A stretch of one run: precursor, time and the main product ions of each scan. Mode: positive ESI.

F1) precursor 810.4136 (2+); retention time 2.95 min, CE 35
S [above 30% of base peak]: 736.5956. M [5-30%]: 666.1171 679.8038 680.4757 722.3412 723.1132 737.5784 788.0753 793.7015 801.9838 1065.3752 1164.4720 1165.4790 1221.4353 1222.4583. W [below 5%]: 456.1671 538.3494 667.0554 681.4498 727.6789 728.5524 788.9988 792.8240 801.3222 994.4693 1066.5283 1166.5874 1223.5784.

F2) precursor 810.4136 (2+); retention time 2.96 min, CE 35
S [above 30% of base peak]: 680.0381 736.5720 801.9652. M [5-30%]: 666.1253 681.0618 722.6127 737.5779 788.0942 793.2866 1065.4368 1164.4564 1165.5481 1221.4585. W [below 5%]: 308.2205 456.1834 667.0078 723.5060 728.1035 789.0634 794.1240 994.4030 995.4709 1066.4520 1166.5874 1222.5457 1223.5129.

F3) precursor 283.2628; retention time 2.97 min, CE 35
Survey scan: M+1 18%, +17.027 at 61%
S [above 30% of base peak]: 247.2692 265.2206. M [5-30%]: 95.0902 97.0794 107.1395 109.0883 121.1636 123.1358 135.1271 149.1049 151.1779 163.2005 165.1510 177.2162 191.2440 267.0443. W [below 5%]: 91.0512 93.0071 111.1408 155.0927 169.0330 183.1858 205.2191 225.1858 237.1570 241.2789.

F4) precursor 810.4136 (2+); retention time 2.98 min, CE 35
S [above 30% of base peak]: 680.0610 736.5682. M [5-30%]: 665.7697 666.5358 681.0470 722.4230 723.1009 737.5344 787.8448 788.6271 793.1810 801.7800 1065.4330 1164.5085 1165.5077 1221.5137. W [below 5%]: 308.2698 456.2853 538.1297 671.6403 727.7947 789.4482 793.9316 794.7041 802.5856 994.4109 995.3893 1066.4984 1166.5557 1222.5212.

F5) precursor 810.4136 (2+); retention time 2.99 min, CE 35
S [above 30% of base peak]: 680.1053 736.5779. M [5-30%]: 666.0561 681.1392 722.3167 723.1024 737.6183 788.0995 793.4439 801.9410 1065.4336 1164.4639 1165.5460 1221.4366 1222.5134. W [below 5%]: 308.2310 456.1942 727.6114 728.5654 789.1292 994.3740 995.5108 1066.4695 1166.4856.

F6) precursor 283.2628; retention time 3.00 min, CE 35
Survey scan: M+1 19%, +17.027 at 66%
S [above 30% of base peak]: 247.2604 265.2058. M [5-30%]: 97.0480 107.0427 109.0966 111.1188 121.1649 123.1519 135.1270 149.1126 151.0969 163.1686 165.2070 169.0499 177.1638 267.0146. W [below 5%]: 83.1026 93.0462 99.0685 125.1211 155.0503 183.1974 205.1843 225.0642 237.1390 239.2082 241.1687.

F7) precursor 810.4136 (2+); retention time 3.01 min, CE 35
S [above 30% of base peak]: 680.0453 736.6082. M [5-30%]: 665.8256 666.5689 681.0039 722.4117 723.0652 737.5632 788.0363 793.2435 802.1356 1065.3953 1164.4447 1165.5690 1221.4838. W [below 5%]: 308.1204 456.2038 671.3356 727.8607 788.8285 801.4586 994.2845 995.4557 1066.4209 1166.5896 1222.5659.

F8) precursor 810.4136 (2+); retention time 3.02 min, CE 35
S [above 30% of base peak]: 680.0386 736.6094. M [5-30%]: 665.8425 666.5986 681.0493 722.7049 737.5407 788.1661 801.3425 801.9721 802.5766 1065.5286 1164.4335 1165.5363 1221.5176. W [below 5%]: 308.1478 456.3069 538.1840 682.2116 723.5593 727.7559 789.1711 792.9833 794.2485 994.4615 995.4600 1066.4763 1166.6249 1222.6003.

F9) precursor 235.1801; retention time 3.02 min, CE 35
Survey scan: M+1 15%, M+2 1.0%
S [above 30% of base peak]: 86.0619. M [5-30%]: 87.0984 166.0893. W [below 5%]: 151.0258 167.0684.

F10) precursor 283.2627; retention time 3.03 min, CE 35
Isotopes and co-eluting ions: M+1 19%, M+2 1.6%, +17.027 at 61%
S [above 30% of base peak]: 247.2691 265.1724. M [5-30%]: 93.0104 95.0722 97.1125 107.0673 111.1128 121.0699 123.1430 135.1607 137.0448 149.1348 151.0986 163.1187 165.1828 169.0548 191.1178 267.0907. W [below 5%]: 85.0654 99.1329 113.1434 125.0385 139.1191 155.1499 179.1455 183.1208 205.1725 225.0097 237.2675 241.1512.

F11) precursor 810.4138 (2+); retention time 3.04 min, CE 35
S [above 30% of base peak]: 680.0700 736.2867 736.9208 737.5956 1164.4314. M [5-30%]: 666.0728 681.1545 722.6716 723.6091 727.8051 788.0812 789.0618 793.1061 793.9867 801.7861 994.4304 1065.4768 1066.4924 1165.4993 1166.5458 1221.4824 1222.5549. W [below 5%]: 308.2197 438.9644 456.2178 555.3893 626.3658 666.9167 671.6866 728.5356 802.6747 995.4939 1067.4585 1137.4272 1223.6636 1358.6561.

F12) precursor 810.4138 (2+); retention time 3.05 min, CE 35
S [above 30% of base peak]: 679.7839 680.5172 736.3716 737.0802 801.7863. M [5-30%]: 666.1086 681.5318 722.6445 738.0054 787.8267 788.4971 793.5850 802.5084 994.4261 995.3873 1065.4377 1066.5513 1164.4397 1165.4277 1166.5323 1221.5033 1222.5359. W [below 5%]: 308.1890 439.2286 456.2927 538.2624 555.1760 626.2547 723.6306 727.6597 728.3101 780.5743 792.7632 795.2355 1136.5527 1358.5725.

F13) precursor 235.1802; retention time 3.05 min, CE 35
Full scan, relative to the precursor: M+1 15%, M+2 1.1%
S [above 30% of base peak]: 86.0608. M [5-30%]: 87.0591 166.0771. W [below 5%]: 151.1626 167.0304 194.8930 221.0045.

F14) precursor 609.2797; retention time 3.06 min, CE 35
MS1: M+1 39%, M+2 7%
S [above 30% of base peak]: 397.2002 398.2294 448.2701 449.2455 578.3001. M [5-30%]: 195.0725 196.2311 236.1956 365.2849 366.2579 368.1709 369.2164 436.2657 437.2267 577.4576 592.1450. W [below 5%]: 174.1209 192.1381 224.2020 237.1871 337.2917 367.0962 435.3407 593.3146.

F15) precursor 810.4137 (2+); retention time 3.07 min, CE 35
S [above 30% of base peak]: 680.0830 736.5817. M [5-30%]: 665.8716 666.5710 681.0507 722.4222 723.1853 737.5660 787.8675 788.6658 793.1027 801.7115 1065.5107 1164.4473 1165.5343 1221.5461 1222.5726. W [below 5%]: 308.2372 456.1941 727.7238 794.0258 802.5003 994.3525 995.4116 1066.5503 1166.5631 1223.5537.

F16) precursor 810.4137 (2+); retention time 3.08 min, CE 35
S [above 30% of base peak]: 679.8769 680.5725 736.4026 737.1577 802.1078. M [5-30%]: 666.1337 681.5073 722.6217 727.7360 787.8365 788.5099 792.9484 793.8440 801.4915 994.2838 1065.4464 1066.4106 1164.4255 1165.5365 1166.4736 1221.5049 1222.5491. W [below 5%]: 308.1903 439.3551 456.2430 538.2510 555.1644 667.1115 723.6348 728.6597 789.5068 794.6634 995.3773 1067.2814 1136.7473 1223.5817.

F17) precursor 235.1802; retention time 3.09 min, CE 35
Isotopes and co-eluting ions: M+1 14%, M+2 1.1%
S [above 30% of base peak]: 86.0521. M [5-30%]: 87.0806 166.0888. W [below 5%]: 151.0661 194.9963.

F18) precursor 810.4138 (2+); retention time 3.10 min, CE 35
S [above 30% of base peak]: 736.6187. M [5-30%]: 666.1534 679.8260 680.4610 681.1381 722.6349 737.5964 787.9079 788.6859 793.7706 801.8235 1065.4973 1164.5170 1165.5138 1221.5518. W [below 5%]: 308.2090 667.0714 723.6577 727.8287 792.9321 994.4648 1066.5459 1166.4561 1222.5421.

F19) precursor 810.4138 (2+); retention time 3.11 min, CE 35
S [above 30% of base peak]: 679.8442 680.5712 736.4002 737.0547 801.8124 1164.4218. M [5-30%]: 666.0744 666.9153 681.5112 722.5847 723.5742 728.1502 738.0447 787.8120 788.4135 793.5809 802.5101 994.4311 1065.4585 1066.4137 1165.5476 1166.5659 1221.6477 1222.5298. W [below 5%]: 308.1852 439.1990 456.2324 538.3027 714.0860 789.2042 792.7305 794.3384 995.4301 1067.4666 1223.4811 1358.5651.

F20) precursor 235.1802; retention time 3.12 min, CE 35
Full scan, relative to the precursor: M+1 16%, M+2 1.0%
S [above 30% of base peak]: 86.0287. M [5-30%]: 87.0860 166.0982. W [below 5%]: 151.0304 167.0549 221.0536.

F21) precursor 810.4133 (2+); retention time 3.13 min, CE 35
S [above 30% of base peak]: 679.7796 680.5674 736.3802 737.0512 1164.4670. M [5-30%]: 665.8498 666.5089 722.6015 727.7673 737.9615 787.7399 788.4941 793.1225 801.8438 994.4570 1065.4601 1066.4675 1165.4855 1166.5601 1221.5500 1222.5752. W [below 5%]: 308.1794 421.1593 439.1050 456.2993 658.0548 667.3298 671.1394 723.6424 728.6061 780.0989 789.6964 794.0466 802.9628 995.4069 1358.6271.

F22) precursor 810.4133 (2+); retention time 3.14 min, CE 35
S [above 30% of base peak]: 680.0790 736.6246. M [5-30%]: 666.0915 681.0181 722.6780 737.4488 738.1754 788.1449 793.2270 802.0681 1065.4805 1164.4741 1165.5168 1221.5374 1222.5847. W [below 5%]: 308.2701 456.2110 667.0405 723.5612 727.9698 728.6816 789.1270 794.1208 801.3475 994.3879 1066.5581 1166.6113.

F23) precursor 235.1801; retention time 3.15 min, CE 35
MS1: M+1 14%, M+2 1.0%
S [above 30% of base peak]: 86.0744. M [5-30%]: 166.0935. W [below 5%]: 151.1621 194.9550 221.0669.

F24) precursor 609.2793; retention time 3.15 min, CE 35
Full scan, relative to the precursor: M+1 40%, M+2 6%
S [above 30% of base peak]: 397.2205 398.2233 448.2326 449.2433 578.2675. M [5-30%]: 195.0770 196.1685 236.1583 365.1688 366.2375 368.2147 369.2795 436.2482 437.1483 577.2067. W [below 5%]: 174.1009 191.9729 224.2486 237.2348 337.2263 349.3060 355.2095 381.1790 434.2256 435.3893 591.7417 592.4016 593.2608.

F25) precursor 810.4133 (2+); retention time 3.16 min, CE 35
S [above 30% of base peak]: 679.8114 680.5118 736.3359 737.0872 1164.4553. M [5-30%]: 665.9176 666.5964 681.4946 722.4133 723.1639 738.0223 788.0794 793.6545 801.3012 802.0368 994.3880 1065.4291 1066.4012 1165.5229 1166.4777 1221.6451 1222.5649. W [below 5%]: 308.1449 421.2238 439.2584 456.2056 727.6467 728.5052 780.3539 788.9650 792.7977 794.5146 995.5467 1067.4492 1223.6067 1358.4874.

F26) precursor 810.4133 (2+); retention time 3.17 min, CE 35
S [above 30% of base peak]: 680.5164 736.5953 801.9127. M [5-30%]: 666.0920 679.8199 722.3981 723.1650 737.6065 788.0748 1065.4451 1164.4429 1165.4951 1221.4231 1222.4341. W [below 5%]: 308.1569 456.2750 667.0185 681.6354 727.6950 728.5623 789.0388 793.2070 794.1558 994.4609 1066.4812 1166.5258 1223.4777.

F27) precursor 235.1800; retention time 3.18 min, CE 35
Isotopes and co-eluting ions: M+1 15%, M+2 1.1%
S [above 30% of base peak]: 86.0458. M [5-30%]: 87.1040 166.0632. W [below 5%]: 151.0520 167.1182.

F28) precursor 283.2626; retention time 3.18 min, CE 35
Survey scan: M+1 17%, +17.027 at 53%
S [above 30% of base peak]: 247.2503 265.1982. M [5-30%]: 97.0958 109.0772 121.1478 123.0806 135.0670 149.1070 151.1285 163.1258 165.1879 177.1185 241.1205 266.8937. W [below 5%]: 83.0836 93.0959 107.0961 111.0779 125.0567 137.1741 141.0519 153.0540 183.1071 223.0153 224.9998 237.1114.

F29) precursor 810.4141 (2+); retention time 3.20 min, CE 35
S [above 30% of base peak]: 679.8499 680.5770 736.3153 736.9162 737.5546 801.8596 1164.4238. M [5-30%]: 666.0887 722.6076 727.6216 788.1014 789.0620 793.1751 994.2667 1065.4069 1066.4324 1165.5209 1166.5038 1221.3992 1222.4641. W [below 5%]: 308.2533 456.2487 538.2643 555.4174 666.9297 671.3518 681.4688 682.2014 723.6000 728.5366 780.2888 794.1160 795.2285 995.3887 1067.4601 1223.5245.

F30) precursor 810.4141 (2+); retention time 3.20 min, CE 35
S [above 30% of base peak]: 680.0334 736.3478 737.0185 801.8578. M [5-30%]: 665.7665 666.5472 681.0504 722.4764 723.2707 738.0872 787.8261 788.5737 793.1929 802.6108 1065.4644 1164.4695 1165.4834 1166.5630 1221.5880 1222.5706. W [below 5%]: 308.2828 456.2514 538.3248 555.2903 626.3044 727.7950 794.3960 994.3809 995.5021 1066.5381 1067.6035 1223.5055.

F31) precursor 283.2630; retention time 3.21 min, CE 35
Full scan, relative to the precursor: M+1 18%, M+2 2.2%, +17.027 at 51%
S [above 30% of base peak]: 247.2207 265.1845. M [5-30%]: 107.1220 121.0712 123.0898 135.1807 151.0356 165.1505 169.0423 177.2137 191.2390 266.9041. W [below 5%]: 83.0534 85.0252 111.0270 125.0695 137.1058 139.0842 155.1622 183.1343 205.2181 222.9103 225.1478 237.2181 241.1818.

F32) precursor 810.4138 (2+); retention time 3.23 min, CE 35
S [above 30% of base peak]: 736.5889. M [5-30%]: 666.0952 679.8478 680.5435 722.3416 723.0562 737.5078 788.1432 793.2065 802.0735 1065.4480 1164.4346 1165.5514 1221.5487 1222.6157. W [below 5%]: 308.1976 456.2398 538.1878 666.8698 681.4431 727.6354 728.4576 789.0930 794.0612 801.4361 994.4028 995.4221 1066.5083 1166.6038.

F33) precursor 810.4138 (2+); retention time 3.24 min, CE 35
S [above 30% of base peak]: 680.6265 736.6273. M [5-30%]: 665.9453 666.7607 679.7755 722.6143 737.5820 788.1044 793.1039 801.4129 802.0163 1065.4637 1164.4698 1165.4993 1221.5417 1222.5214. W [below 5%]: 308.1953 456.2942 723.6036 788.9216 794.0446 994.4531 995.3981 1066.4142 1166.5043 1223.5358.

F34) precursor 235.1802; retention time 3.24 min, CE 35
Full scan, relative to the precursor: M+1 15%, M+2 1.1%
S [above 30% of base peak]: 86.0623. M [5-30%]: 166.0707. W [below 5%]: 151.0960 167.0794 220.9532.

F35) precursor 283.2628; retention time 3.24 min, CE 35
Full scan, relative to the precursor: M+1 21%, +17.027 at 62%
S [above 30% of base peak]: 247.2204 265.1894. M [5-30%]: 95.0790 97.0570 106.9909 109.0984 111.0570 121.0716 123.1409 135.1574 149.1685 151.1328 163.1239 169.1535 267.0446. W [below 5%]: 83.0236 85.0774 93.0682 125.0668 137.1174 155.0319 165.1802 183.1159 191.2249 195.0998 213.1646 225.1481 241.2734.

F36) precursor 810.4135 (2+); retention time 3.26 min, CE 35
S [above 30% of base peak]: 736.5496. M [5-30%]: 666.0297 679.8875 680.5483 722.3919 723.1105 737.5554 788.0815 793.2199 801.7825 1065.4893 1066.4529 1164.5100 1165.5477 1221.4885 1222.4238. W [below 5%]: 308.3405 456.2216 538.3317 666.8862 681.5867 727.6815 728.6505 789.0977 793.9414 994.3441 1067.5568 1166.5168.

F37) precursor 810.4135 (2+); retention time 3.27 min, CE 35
S [above 30% of base peak]: 736.5919 801.8715. M [5-30%]: 665.7689 666.4333 679.8149 680.5812 722.3523 723.2208 737.4156 738.0176 788.1111 1065.3638 1164.4213 1165.4968 1221.5334 1222.5333. W [below 5%]: 308.2332 456.2595 555.3638 681.5368 727.6454 789.1069 793.2187 794.0164 802.5453 994.3550 995.4487 1066.4675 1166.6213.

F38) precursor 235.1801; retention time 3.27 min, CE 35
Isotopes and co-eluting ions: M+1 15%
S [above 30% of base peak]: 86.0420. M [5-30%]: 166.0989. W [below 5%]: 151.1077 194.9778 221.0539.

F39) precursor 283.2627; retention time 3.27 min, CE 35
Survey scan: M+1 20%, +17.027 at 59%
S [above 30% of base peak]: 247.1848 265.1884. M [5-30%]: 95.0911 109.1346 121.1090 123.0508 151.1718 163.1282 165.1534 169.1063 177.2060 267.0068. W [below 5%]: 85.0825 93.1161 155.0782 183.1206 225.1084 241.0832.

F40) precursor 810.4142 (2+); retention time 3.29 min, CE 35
S [above 30% of base peak]: 680.0823 736.5858. M [5-30%]: 666.0574 681.0958 722.4043 723.1464 737.5552 788.0638 793.1430 801.8682 1065.4912 1164.4424 1165.5175 1221.4956 1222.5613. W [below 5%]: 308.2196 456.1567 666.9896 727.8293 728.5310 789.0936 794.0081 994.3969 995.4206 1066.5398 1166.4984.

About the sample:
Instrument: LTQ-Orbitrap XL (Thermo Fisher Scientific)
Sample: blank or medium control
Data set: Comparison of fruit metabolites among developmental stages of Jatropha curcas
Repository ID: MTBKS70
